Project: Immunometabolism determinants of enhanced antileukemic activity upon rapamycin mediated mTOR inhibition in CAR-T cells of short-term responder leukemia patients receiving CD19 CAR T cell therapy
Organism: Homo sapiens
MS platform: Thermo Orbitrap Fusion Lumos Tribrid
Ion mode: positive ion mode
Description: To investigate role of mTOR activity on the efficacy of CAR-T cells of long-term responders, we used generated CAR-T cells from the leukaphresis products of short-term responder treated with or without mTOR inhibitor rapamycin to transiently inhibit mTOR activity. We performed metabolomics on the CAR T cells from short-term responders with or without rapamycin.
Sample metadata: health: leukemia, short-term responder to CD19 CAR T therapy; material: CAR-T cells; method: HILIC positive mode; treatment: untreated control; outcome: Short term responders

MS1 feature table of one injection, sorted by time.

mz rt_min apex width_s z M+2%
137.0790 4.25 5.8e5 45 - -
178.2879 4.25 1.3e5 6 - -
102.1315 4.25 6.7e5 34 - -
119.0685 4.25 3.0e5 42 - -
139.1230 4.27 8.2e5 5 1 -
150.0914 4.27 1.2e5 7 - -
125.0961 4.28 1.2e5 30 - -
157.9745 4.28 1.1e5 19 - -
144.9753 4.29 2.7e5 5 - -
182.0811 4.29 1.1e5 8 - -
268.9988 4.29 1.1e5 6 - -
100.0757 4.30 6.1e5 4 - -
468.3894 4.30 1.7e5 12 - -
242.2844 4.30 1.3e5 106 - -
110.0601 4.30 1.2e5 81 - -
125.0597 4.30 1.2e5 34 - -
139.1229 4.32 7.6e5 2 - -
99.0553 4.33 8.2e5 14 - -
254.0241 4.33 1.6e5 29 - -
354.3367 4.34 1.3e5 85 - -
102.1307 4.35 7.4e5 9 - -
136.0617 4.36 1.2e6 6 - -
139.1229 4.36 7.5e5 3 - -
131.0704 4.36 1.1e5 9 - -
144.9950 4.36 1.1e5 4 - -
81.0447 4.37 7.3e5 3 - -
254.0241 4.37 1.7e5 12 - -
100.0757 4.38 6.8e5 5 - -
127.0865 4.39 1.3e6 9 - -
211.9972 4.39 1.4e5 4 - -
139.1230 4.41 8.3e5 10 - -
113.0709 4.41 7.9e5 11 - -
81.0447 4.41 7.8e5 4 - -
410.2388 4.41 1.1e5 27 - -
153.1386 4.43 1.5e5 27 - -
131.9617 4.44 1.1e5 18 - -
235.9131 4.45 3.2e5 12 - -
102.1351 4.45 1.2e5 9 - -
211.1441 4.45 1.2e5 29 - -
105.9535 4.46 8.6e5 19 - -
185.9587 4.46 5.1e5 2 - -
266.9252 4.46 5.1e5 18 - -
144.9885 4.46 4.7e5 16 - -
144.9884 4.46 4.2e5 12 - -
146.9871 4.46 2.1e5 20 - -
151.0615 4.47 1.3e5 11 - -
113.0709 4.48 9.6e5 12 1 -
181.1700 4.49 1.1e5 58 - -
145.0971 4.50 3.2e5 66 - -
681.4838 4.50 1.9e5 64 - -
97.0760 4.52 6.1e5 5 - -
116.0706 4.52 1.1e5 19 - -
270.1449 4.55 1.7e5 29 - -
218.1541 4.55 1.5e5 17 - -
254.0243 4.55 1.5e5 30 - -
103.1339 4.55 1.3e5 9 - -
628.5382 4.55 1.2e5 17 - -
102.1309 4.56 7.3e5 14 - -
74.0983 4.56 1.9e5 9 - -
128.0899 4.56 1.2e5 15 - -
81.0447 4.57 7.7e5 9 - -
100.0757 4.57 7.0e5 13 - -
102.1357 4.57 1.2e5 10 - -
82.0525 4.57 1.2e5 33 - -
218.2115 4.58 1.2e5 63 - -
168.1019 4.58 1.1e5 40 - -
94.0651 4.59 1.3e5 13 - -
253.1183 4.59 1.1e5 67 - -
121.9661 4.60 1.3e6 5 - -
144.9879 4.60 4.0e5 11 - -
97.0396 4.60 1.8e5 81 - -
99.0553 4.61 7.4e5 6 - -
97.0760 4.61 6.6e5 4 - -
129.1022 4.61 1.3e5 16 - -
151.1117 4.61 1.1e5 61 - -
107.0491 4.62 5.8e5 47 - -
100.1121 4.62 1.1e5 112 - -
89.0597 4.62 1.1e5 15 - -
416.2148 4.62 1.1e5 98 - -
238.1439 4.62 1.1e5 15 - -
272.0160 4.62 1.1e5 6 - -
144.9891 4.63 3.5e5 6 - -
113.0709 4.65 7.6e5 8 - -
127.0866 4.66 1.3e6 6 - -
408.2229 4.66 1.1e5 52 - -
74.0984 4.67 1.9e5 8 - -
100.0757 4.68 6.1e5 2 - -
300.2899 4.68 2.5e5 19 - -
198.1852 4.68 1.2e5 55 - -
281.0512 4.68 1.1e5 14 - -
282.2793 4.69 3.2e5 17 - -
137.0961 4.69 2.1e5 16 - -
81.0447 4.70 8.0e5 8 - -
97.0760 4.70 6.2e5 5 - -
689.5588 4.70 1.3e5 11 - -
192.1593 4.70 1.2e5 18 - -
237.1122 4.70 1.2e5 19 - -
290.1603 4.71 2.0e5 101 - -
121.9661 4.72 1.3e6 3 - -
99.0553 4.72 8.0e5 5 - -
